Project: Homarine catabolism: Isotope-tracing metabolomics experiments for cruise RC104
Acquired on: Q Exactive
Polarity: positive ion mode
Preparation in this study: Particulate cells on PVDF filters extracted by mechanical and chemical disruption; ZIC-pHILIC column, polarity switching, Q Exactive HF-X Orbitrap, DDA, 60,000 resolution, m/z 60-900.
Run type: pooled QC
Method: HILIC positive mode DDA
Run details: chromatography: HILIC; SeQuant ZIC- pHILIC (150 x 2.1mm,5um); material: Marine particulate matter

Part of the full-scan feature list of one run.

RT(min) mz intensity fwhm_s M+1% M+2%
15.12 225.9796 9.9e3 48 - -
15.12 142.9385 9.4e3 30 - -
15.14 304.9772 2.4e4 46 - -
15.14 468.9039 2.0e4 26 - -
15.14 469.9047 1.1e4 22 - -
15.14 175.1229 8.5e3 22 - -
15.14 403.9399 8.2e3 14 - -
15.14 103.5514 8.1e3 22 - -
15.14 89.0602 8.0e3 29 - -
15.14 226.0341 7.6e3 29 - -
15.16 141.0064 2.6e4 59 - -
15.16 406.9157 1.3e4 22 - -
15.16 312.0160 1.1e4 111 - -
15.16 178.1225 7.9e3 22 - -
15.18 284.9667 1.2e4 46 - -
15.18 225.0373 7.8e3 59 - -
15.21 282.9693 3.6e4 53 - -
15.21 475.9606 1.7e4 13 - -
15.21 142.0479 1.3e4 5 - -
15.21 470.9012 1.2e4 20 - -
15.21 298.9469 1.2e4 32 - -
15.21 168.0253 8.8e3 49 - -
15.21 104.0495 8.3e3 21 - -
15.21 484.8811 8.0e3 11 - -
15.23 473.9633 2.1e4 55 - -
15.23 240.9564 1.2e4 60 - -
15.23 127.0173 9.3e3 50 - -
15.23 125.1074 8.6e3 25 - -
15.25 95.0495 5.5e4 14 - -
15.25 341.9938 1.8e4 31 - -
15.25 357.9713 1.3e4 32 - -
15.25 340.9598 1.3e4 56 - -
15.25 68.0502 1.1e4 220 - -
15.25 126.0204 1.0e4 70 - -
15.25 343.9911 7.8e3 32 - -
15.25 452.9446 7.7e3 13 - -
15.28 223.9449 1.1e4 46 - -
15.28 257.9203 9.8e3 33 - -
15.28 112.0872 8.3e3 53 - -
15.28 226.1800 7.6e3 6 - -
15.33 281.9353 1.1e4 21 - -
15.33 199.1692 7.9e3 41 - -
15.35 253.0154 9.3e3 39 - -
15.35 489.9410 8.2e3 17 - -
15.38 142.0478 1.6e4 11 - -
15.38 474.9643 1.2e4 44 - -
15.38 123.0653 1.2e4 34 - -
15.40 450.9473 1.2e4 37 - -
15.40 86.0969 8.4e3 11 - -
15.40 342.9943 7.8e3 25 - -
15.42 165.0639 5.8e4 6 - -
15.42 195.0250 3.2e4 50 - -
15.42 241.9428 1.5e4 39 - -
15.42 164.6115 9.4e3 14 - -
15.42 432.9365 8.5e3 41 - -
15.42 209.0518 8.1e3 53 - -
15.44 226.9765 1.0e4 46 - -
15.44 283.9701 1.0e4 28 - -
15.47 156.9825 1.8e4 29 - -
15.47 83.0393 9.0e3 46 - -
15.49 578.9066 9.7e3 30 - -
15.51 123.3942 1.7e4 32 - -
15.51 203.1502 1.1e4 35 - -
15.51 145.9342 9.1e3 41 - -
15.51 104.9081 7.6e3 69 - -
15.54 123.0555 9.5e3 25 - -
15.56 201.0012 9.3e3 101 - -
15.56 315.0034 9.0e3 24 - -
15.56 216.0052 7.8e3 13 - -
15.58 142.0479 2.0e4 13 - -
15.58 182.0277 1.0e4 32 - -
15.61 123.0151 1.2e4 49 - -
15.63 273.1264 1.1e4 28 - -
15.63 164.6117 1.0e4 23 - -
15.63 132.1019 8.5e3 70 - -
15.65 125.1074 9.8e3 79 - -
15.65 143.1542 8.2e3 29 - -
15.68 103.0869 1.6e4 55 - -
15.68 181.1626 1.0e4 17 - -
15.68 105.0743 9.8e3 184 - -
15.68 150.0266 8.9e3 49 - -
15.70 106.0528 1.0e4 57 - -
15.70 186.9608 8.0e3 69 - -
15.72 156.9825 2.0e4 16 - -
15.72 315.0031 1.2e4 40 - -
15.72 147.0076 7.7e3 16 - -
15.75 140.0817 8.6e3 16 - -
15.77 142.0479 1.9e4 13 - -
15.77 226.0340 8.5e3 27 - -
15.77 112.0508 8.5e3 33 - -
15.77 244.9744 7.9e3 14 - -
15.77 308.0907 7.8e3 23 - -
15.80 198.0091 4.0e4 65 - -
15.80 186.0541 1.0e4 13 - -
15.84 352.2590 8.5e3 55 - -
15.86 394.0064 1.0e4 44 - -
15.86 498.9144 1.0e4 27 - -
15.86 99.9710 8.5e3 39 - -
15.86 240.1422 8.4e3 17 - -
15.86 148.0603 7.6e3 27 - -
